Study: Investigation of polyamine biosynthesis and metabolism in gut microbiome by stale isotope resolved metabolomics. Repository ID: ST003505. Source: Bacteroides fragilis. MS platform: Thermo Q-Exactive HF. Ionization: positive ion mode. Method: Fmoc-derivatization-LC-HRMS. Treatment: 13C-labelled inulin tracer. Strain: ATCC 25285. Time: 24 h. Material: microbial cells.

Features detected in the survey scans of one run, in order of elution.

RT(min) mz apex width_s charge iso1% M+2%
8.38 623.2386 4.6e6 7 - - -
8.38 676.2037 2.6e6 9 - - -
8.38 958.3114 2.2e6 5 1 52 -
8.38 478.6655 1.8e6 7 - - -
8.38 357.1165 8.5e5 5 - - -
8.39 302.1497 2.4e6 10 - - -
8.39 662.1884 2.2e6 8 - - -
8.39 488.1589 2.1e6 5 - - -
8.39 411.0866 1.5e6 17 - - -
8.39 514.1939 1.3e6 11 - - -
8.39 116.0344 9.0e5 6 - - -
8.39 222.1124 8.2e5 10 - - -
8.40 639.4364 3.7e6 12 1 46 -
8.40 677.1577 2.3e6 12 - - -
8.40 364.1375 2.1e6 7 - - -
8.40 326.3053 2.1e6 11 - - -
8.40 656.2278 1.7e6 9 - - -
8.40 368.0804 1.4e6 18 - - -
8.40 458.6551 1.0e6 4 - - -
8.40 100.0780 9.2e5 5 - - -
8.41 346.3314 3.8e6 12 1 21 -
8.41 439.1177 1.5e6 14 - - -
8.41 459.1912 1.5e6 8 - - -
8.41 651.4917 1.4e6 10 - - -
8.41 395.1187 1.3e6 18 - - -
8.41 323.1268 1.1e6 6 - - -
8.41 500.2449 8.8e5 7 - - -
8.41 534.6813 8.2e5 10 - - -
8.42 514.6956 1.2e6 9 - - -
8.42 659.2236 1.1e6 4 1 69 -
8.43 196.0520 3.1e6 16 2 33 -
8.43 279.1591 1.1e6 13 - - -
8.43 570.1913 8.0e5 7 - - -
8.44 363.1338 7.3e6 9 - - -
8.44 451.1450 4.1e6 14 2 44 -
8.44 507.2031 2.2e6 10 1 46 -
8.44 650.4887 1.9e6 11 - - -
8.44 366.0423 1.7e6 18 - - -
8.44 242.1863 1.4e6 11 - - -
8.44 179.2495 1.0e6 4 - - -
8.44 365.6435 8.8e5 9 - - -
8.44 422.6440 8.3e5 7 - - -
8.44 111.0206 8.1e5 11 - - -
8.45 569.7276 1.2e6 5 - - -
8.45 339.1704 1.2e6 7 - - -
8.46 467.2175 1.4e6 7 - - -
8.46 98.0605 9.9e5 11 - - -
8.47 205.0572 4.7e6 17 - - -
8.47 180.5546 4.3e6 14 - - -
8.47 486.2364 1.1e6 12 - - -
8.47 179.1027 1.0e6 3 - - -
8.47 555.2236 8.8e5 5 - - -
8.47 590.1678 7.8e5 13 - - -
8.48 356.3522 8.0e6 13 1 27 -
8.48 268.1656 7.6e6 10 1 16 -
8.48 340.1544 5.2e6 10 1 17 -
8.48 593.1860 4.4e6 18 - - -
8.48 448.1868 3.7e6 11 - - -
8.48 302.0937 3.6e6 11 - - -
8.48 683.5092 2.7e6 13 1 48 -
8.48 400.3784 2.4e6 12 - - -
8.48 562.7194 1.9e6 3 2 39 -
8.48 221.0921 9.8e5 9 - - -
8.48 641.4429 9.1e5 11 - - -
8.48 223.5912 8.8e5 12 - - -
8.48 216.5652 8.5e5 11 - - -
8.48 450.1930 8.5e5 10 - - -
8.49 570.2291 8.1e5 6 - - -
8.51 344.3160 2.2e6 7 1 27 -
8.51 304.8701 1.7e6 5 - - -
8.51 449.1898 1.2e6 9 - - -
8.51 102.5095 1.0e6 17 - - -
8.51 498.6715 9.9e5 6 - - -
8.51 362.1366 8.8e5 13 - - -
8.52 318.3187 2.5e6 12 - - -
8.52 371.1518 1.3e6 8 - - -
8.52 345.1122 1.3e6 13 - - -
8.52 350.0691 9.6e5 16 - - -
8.52 323.0878 9.2e5 9 - - -
8.53 169.0467 5.6e6 14 2 19 -
8.53 140.9972 1.8e6 14 - - -
8.53 318.0918 1.2e6 21 - - -
8.53 179.0732 1.1e6 6 - - -
8.53 358.3314 9.7e5 6 - - -
8.53 272.1175 9.5e5 10 - - -
8.54 341.1078 2.9e6 14 1 20 -
8.54 178.0521 1.8e6 8 - - -
8.54 154.9903 1.5e6 15 - - -
8.54 509.2477 1.4e6 16 - - -
8.54 607.2021 9.8e5 10 1 40 -
8.54 400.0974 8.8e5 13 - - -
8.55 205.5589 1.3e6 7 - - -
8.55 88.0237 9.7e5 13 - - -
8.55 364.0845 8.6e5 10 - - -
8.55 344.0574 8.1e5 3 - - -
8.55 99.9711 7.8e5 14 - - -
8.56 328.3211 2.3e6 9 - - -
8.56 94.0456 1.4e6 5 - - -
8.57 113.9640 2.1e6 13 - - -
8.57 189.0395 8.4e5 7 - - -
8.57 391.2845 7.8e5 14 - - -
8.58 158.0029 4.0e6 18 - - -
8.58 506.6699 1.7e6 4 2 46 -
8.58 193.5492 1.5e6 16 - - -
8.58 130.0081 1.4e6 17 - - -
8.58 372.1021 1.3e6 17 - - -
8.58 102.0134 1.2e6 13 - - -
8.58 439.2230 1.2e6 9 1 37 -
8.59 508.2444 4.2e6 14 - - -
8.59 427.6410 3.6e6 4 2 49 -
8.59 463.6518 2.8e6 4 2 68 -
8.59 367.1181 2.2e6 8 1 23 -
8.59 673.2121 1.9e6 4 1 47 -
8.59 499.6621 1.8e6 4 2 70 -
8.59 701.2153 1.3e6 4 1 42 -
8.59 351.6139 8.3e5 4 - - -
8.59 439.1865 8.1e5 10 - - -
8.59 623.2791 7.8e5 6 - - -
8.60 99.5316 6.6e6 16 - - -
8.60 143.0396 5.1e6 18 - - -
8.60 344.1044 4.2e6 5 2 47 -
8.60 512.6701 3.6e6 4 2 69 -
8.60 111.0394 3.4e6 4 - - -
8.60 444.1633 2.5e6 21 - - -
8.60 102.0343 2.3e6 4 - - -
8.60 619.2015 1.9e6 5 1 32 -
8.60 110.0203 1.7e6 8 - - -
8.60 687.2003 1.6e6 4 1 52 -
8.60 97.9918 1.1e6 14 - - -
8.60 181.0564 1.1e6 10 - - -
8.61 308.0936 8.5e6 5 2 45 -
8.61 125.9864 1.7e6 12 - - -
8.61 681.2355 1.4e6 4 2 103 -
8.61 161.0502 8.3e5 8 - - -
8.61 167.0127 8.2e5 8 - - -
8.61 534.2598 8.2e5 13 - - -
8.62 476.6593 2.7e6 6 2 60 -
8.62 344.3523 9.3e5 8 - - -
8.62 491.6652 8.1e5 3 - - -
8.62 468.6707 8.0e5 4 2 63 -
8.63 88.0237 8.7e5 2 - - -
8.63 178.9472 8.0e5 4 - - -
8.64 654.4471 1.1e6 11 - - -
8.65 102.0342 2.7e6 2 - - -
8.65 372.1249 1.1e6 11 - - -
8.65 530.2259 9.3e5 10 - - -
8.66 201.0709 3.7e6 26 - - -
8.66 179.2218 1.7e6 3 - - -
8.66 116.1419 8.5e5 3 - - -
8.67 526.6810 6.9e6 11 - - -
8.67 197.5518 3.0e6 18 2 22 -
8.67 358.1154 2.3e6 19 - - -
8.67 527.1824 1.8e6 12 - - -
8.67 376.8151 1.1e6 12 - - -
8.67 505.6755 7.8e5 9 - - -
8.68 338.1577 4.3e6 10 - - -
8.68 179.0764 4.2e6 15 - - -
8.68 484.1869 3.4e6 8 1 33 -
8.68 271.1117 2.5e6 9 - - -
8.68 518.1904 2.3e6 13 - - -
8.68 116.0660 1.8e6 10 - - -
8.68 160.0670 1.8e6 9 - - -
8.68 178.9498 1.6e6 3 - - -
8.68 337.7862 1.3e6 3 - - -
8.68 118.0501 1.1e6 14 - - -
8.68 77.1925 9.4e5 10 - - -
8.68 179.1033 8.5e5 3 - - -
8.69 698.2554 8.6e6 9 - - -
8.69 398.1177 3.5e6 22 - - -
8.69 343.1551 3.1e6 10 - - -
8.69 730.1921 2.8e6 13 - - -
8.69 696.7471 1.7e6 8 - - -
8.69 84.5333 1.7e6 11 - - -
8.69 213.1386 1.6e6 7 - - -
8.69 392.0581 1.6e6 27 - - -
8.69 637.4210 1.5e6 8 - - -
8.69 446.2073 1.4e6 12 - - -
8.69 600.2698 1.2e6 9 - - -
8.69 527.6748 9.7e5 10 - - -
8.69 336.3448 9.7e5 6 - - -
8.69 739.1808 9.3e5 11 - - -
8.69 358.6295 7.9e5 11 - - -
8.69 741.1802 7.8e5 14 - - -
8.70 209.5615 4.0e6 25 - - -
8.70 504.6721 2.4e6 11 2 79 -
8.70 376.3133 1.8e6 16 - - -
8.70 332.1281 1.6e6 8 - - -
8.70 121.0876 1.4e6 10 - - -
8.70 201.5723 1.4e6 6 - - -
8.70 394.0960 1.3e6 26 - - -
8.70 178.9189 1.2e6 6 3 57 -
8.70 532.6954 1.1e6 9 - - -
8.70 179.2504 1.0e6 6 - - -
8.70 433.0846 9.8e5 27 - - -
8.70 339.9464 9.5e5 7 - - -
8.70 179.7815 9.2e5 8 - - -
8.70 863.1346 8.9e5 13 - - -
8.70 730.7691 8.7e5 8 - - -
8.70 663.2699 8.3e5 10 - - -
8.71 118.0865 5.9e6 22 - - -
8.71 383.1963 5.8e6 10 1 30 -
8.71 217.0459 3.2e6 24 - - -
8.71 336.1065 2.7e6 11 - - -
8.71 229.5730 2.4e6 9 - - -
8.71 378.0916 2.2e6 11 - - -
8.71 356.1684 1.3e6 8 - - -
8.71 165.0773 1.2e6 10 - - -
8.71 296.1281 1.2e6 13 - - -
8.71 277.2161 1.2e6 15 - - -
8.71 426.1128 1.1e6 16 - - -
8.71 178.3936 1.0e6 8 - - -
8.71 562.2035 9.9e5 5 - - -
8.71 380.1072 7.9e5 12 - - -
8.72 377.0982 7.0e6 12 - - -
8.72 411.1912 6.7e6 10 1 27 -
8.72 142.0500 3.9e6 12 - - -
8.72 692.2965 3.7e6 10 1 44 -
8.72 421.1338 3.3e6 21 - - -
8.72 491.1488 1.8e6 15 - - -
8.72 699.2577 1.6e6 8 - - -
8.72 84.5349 1.4e6 11 - - -
8.72 377.1243 1.3e6 8 - - -
8.72 292.1332 1.2e6 13 - - -
8.72 84.0814 1.2e6 9 - - -
8.72 731.1932 1.1e6 13 - - -
8.72 161.0576 1.1e6 8 - - -
8.72 296.1550 9.3e5 6 - - -
8.72 686.7551 9.1e5 10 - - -
8.72 354.9362 8.7e5 9 - - -
8.73 179.0782 4.5e6 11 - - -
8.73 675.2697 2.7e6 7 1 33 -
8.73 673.2382 1.7e6 10 2 126 -
8.73 179.1005 1.6e6 5 - - -
8.73 719.2340 1.4e6 12 1 32 -
8.73 77.1368 1.2e6 9 - - -
8.73 625.2771 1.1e6 6 2 59 -
8.73 197.1173 1.1e6 9 - - -
8.73 158.0393 9.4e5 14 - - -
8.73 704.3646 7.9e5 8 - - -
8.74 373.1522 6.7e6 8 - - -
8.74 695.7478 5.7e6 9 2 47 -
8.74 129.1023 5.7e6 6 - - -
8.74 355.1653 4.4e6 11 - - -
8.74 338.1192 3.6e6 11 - - -
8.74 635.4417 3.2e6 9 1 44 20
8.74 517.6893 2.7e6 13 1 49 -
8.74 179.2216 1.7e6 3 - - -
8.74 160.0527 1.7e6 5 - - -
8.74 737.1826 1.7e6 10 - - -
8.74 358.1283 1.2e6 9 - - -
8.74 336.6085 1.1e6 9 - - -
8.74 117.0679 1.1e6 14 - - -
8.74 116.1420 1.0e6 4 - - -
8.74 222.1125 8.4e5 10 - - -
8.74 318.1101 7.9e5 13 - - -
8.74 433.1735 7.9e5 12 - - -
8.75 729.1890 5.3e6 13 - - -
8.75 104.0710 4.1e6 9 - - -
8.75 715.2230 2.3e6 11 - - -
8.75 341.1476 1.9e6 11 - - -
8.75 532.1939 1.7e6 7 - - -
8.75 189.1234 8.9e5 7 - - -
8.76 206.5571 5.1e6 17 2 30 -
8.76 700.7593 2.1e6 8 2 74 -
8.76 710.2826 8.0e5 7 - - -
8.76 718.2147 7.8e5 5 - - -
8.77 374.1558 1.4e6 8 - - -
8.77 210.0630 9.7e5 14 - - -
8.77 738.1861 9.3e5 11 - - -
8.78 542.2287 1.5e6 13 - - -
8.78 389.1261 1.1e6 9 - - -
8.78 284.3313 9.1e5 9 - - -
8.79 104.0710 7.4e6 2 - - -
8.79 415.2114 2.4e6 11 1 25 -
8.79 188.5468 1.5e6 19 - - -
8.79 237.0871 9.2e5 7 - - -
8.79 327.3368 8.8e5 6 - - -
8.80 688.7451 4.8e6 9 - - -
8.80 520.6810 2.6e6 9 - - -
8.80 295.2267 1.0e6 10 - - -
8.81 102.0553 1.2e6 4 - - -
8.82 459.1550 2.9e6 13 - - -
8.82 159.1493 2.0e6 8 - - -
8.82 687.2282 1.7e6 9 - - -
8.82 727.2491 8.4e5 9 2 86 -
8.82 477.2019 8.0e5 9 - - -
8.82 426.1809 7.8e5 6 - - -
8.83 384.2273 1.7e6 9 - - -
8.83 783.4093 1.3e6 6 1 42 -
8.83 212.5668 1.2e6 8 - - -
8.83 512.1910 9.4e5 8 - - -
8.83 717.1886 7.8e5 8 - - -
8.83 311.1850 7.8e5 4 - - -
8.84 196.0758 8.3e6 8 1 11 -
8.84 419.1731 4.2e6 8 1 28 -
8.84 699.3388 2.2e6 9 1 44 -
8.84 182.0813 2.1e6 8 - - -
8.84 404.1494 1.6e6 9 - - -
8.84 351.1122 7.7e6 11 2 40 -
8.84 519.6780 6.0e6 11 2 81 -
8.84 445.1760 5.1e6 9 1 32 -
8.84 688.2436 4.9e6 9 1 46 -
8.84 148.0605 4.0e6 11 - - -
8.84 348.1211 3.7e6 11 - - -
8.84 701.2143 1.8e6 9 1 52 -
8.84 371.2807 1.5e6 13 2 42 -
8.84 88.0237 1.4e6 11 - - -
8.84 299.2582 1.2e6 16 - - -
8.84 479.1488 1.1e6 9 - - -
8.84 460.1585 9.0e5 13 - - -
8.84 195.0712 7.9e5 7 - - -
8.86 212.0650 4.2e6 12 - - -
8.86 102.0554 1.4e6 5 - - -
8.86 682.2426 1.3e6 7 2 88 -
8.86 203.5615 9.8e5 9 - - -
8.86 345.1122 9.1e5 6 2 49 -
8.86 364.0947 7.8e5 8 - - -
8.87 513.6776 1.9e6 7 2 87 -
8.87 665.4521 8.7e5 11 - - -
8.87 280.5727 8.2e5 5 - - -
8.87 667.2381 7.9e5 6 - - -
8.88 688.3362 1.4e6 7 - - -
8.88 200.5570 1.4e6 6 - - -
8.88 205.5380 1.3e6 19 2 29 -
8.88 168.0389 1.1e6 6 - - -
8.88 430.2802 9.2e5 13 - - -
8.88 448.2905 8.5e5 9 - - -
8.88 522.2601 8.4e5 10 - - -
8.89 286.5727 2.4e6 8 - - -
8.89 177.0442 1.5e6 11 - - -
8.89 386.1179 7.8e5 11 - - -
8.90 328.3211 5.8e6 10 1 29 9
8.90 455.1384 1.0e6 11 - - -
8.90 511.6893 8.8e5 11 - - -
8.91 203.0597 3.3e6 11 - - -
8.91 154.9903 2.1e6 21 - - -
8.91 463.2056 1.5e6 11 1 45 -
8.91 417.1123 1.3e6 17 - - -
8.91 188.5521 1.2e6 5 - - -
8.91 97.9918 1.0e6 18 - - -
8.91 179.5469 1.0e6 8 - - -
8.91 399.1214 8.8e5 20 - - -
8.91 441.0788 8.4e5 25 - - -
8.91 459.1889 2.0e6 11 1 30 -
8.91 268.2271 1.2e6 11 - - -
8.91 370.1285 1.0e6 11 - - -
8.91 217.5476 8.3e5 7 - - -
8.92 123.0406 9.8e5 22 - - -
8.92 145.0353 8.2e5 18 - - -
8.93 462.2023 4.4e6 11 - - -
8.93 469.1793 1.6e6 10 1 35 -
8.94 470.1439 2.0e6 8 1 31 -
8.95 104.0710 3.7e6 3 - - -
8.95 159.0604 1.2e6 7 - - -
8.96 111.0394 4.5e6 8 - - -
8.96 102.0343 3.4e6 6 - - -
8.96 94.0456 1.4e6 17 - - -
8.96 178.5572 1.3e6 8 - - -
8.96 167.0128 1.1e6 10 - - -
8.96 468.1550 7.8e5 7 2 73 -
8.97 426.6095 2.6e6 5 2 47 -
8.97 146.5359 2.0e6 8 - - -
8.98 285.5830 8.5e6 8 2 39 -
8.98 155.5412 4.9e6 8 2 21 -
8.98 476.1438 3.5e6 7 2 59 -
8.98 353.1860 2.8e6 14 - - -
8.98 214.0539 2.3e6 6 2 33 -
8.98 223.0590 2.0e6 6 2 27 -
8.98 279.5830 1.9e6 8 2 51 -
8.98 391.2842 1.9e6 10 1 26 -
8.98 166.0778 1.8e6 8 1 14 -
8.98 167.0856 1.7e6 8 - - -
8.98 470.6453 1.1e6 8 - - -
8.99 189.0395 3.5e6 8 - - -
8.99 158.0439 3.3e6 7 2 19 -
8.99 370.1650 2.5e6 10 1 28 -
8.99 125.9865 1.9e6 22 - - -
8.99 367.1177 1.6e6 8 1 26 -
8.99 166.0301 1.6e6 6 2 19 -
8.99 236.5648 1.0e6 7 - - -
8.99 148.0969 9.1e5 9 - - -
8.99 277.5942 8.6e5 4 2 50 -
8.99 460.2233 8.2e5 13 1 46 -
9.00 99.5316 8.4e6 24 - - -
9.00 398.2415 1.8e6 9 - - -
9.00 165.0700 1.8e6 13 1 16 -
9.00 176.0545 1.2e6 7 - - -
9.00 154.5221 1.0e6 8 - - -
9.02 376.2595 6.2e6 9 1 25 -
9.02 421.3174 9.6e5 11 - - -
9.02 194.0727 8.0e5 8 - - -
9.03 548.2756 2.3e6 12 1 38 -
9.03 536.6717 8.3e5 7 2 70 -
9.04 309.3264 3.1e6 10 1 25 -
9.04 542.6718 2.1e6 6 2 64 -
9.04 446.4204 2.0e6 9 1 28 -
9.04 493.1376 1.5e6 5 2 43 -
9.05 113.9640 2.4e6 21 - - -
9.05 314.3417 1.5e6 10 - - -
9.05 143.9969 9.5e5 20 - - -
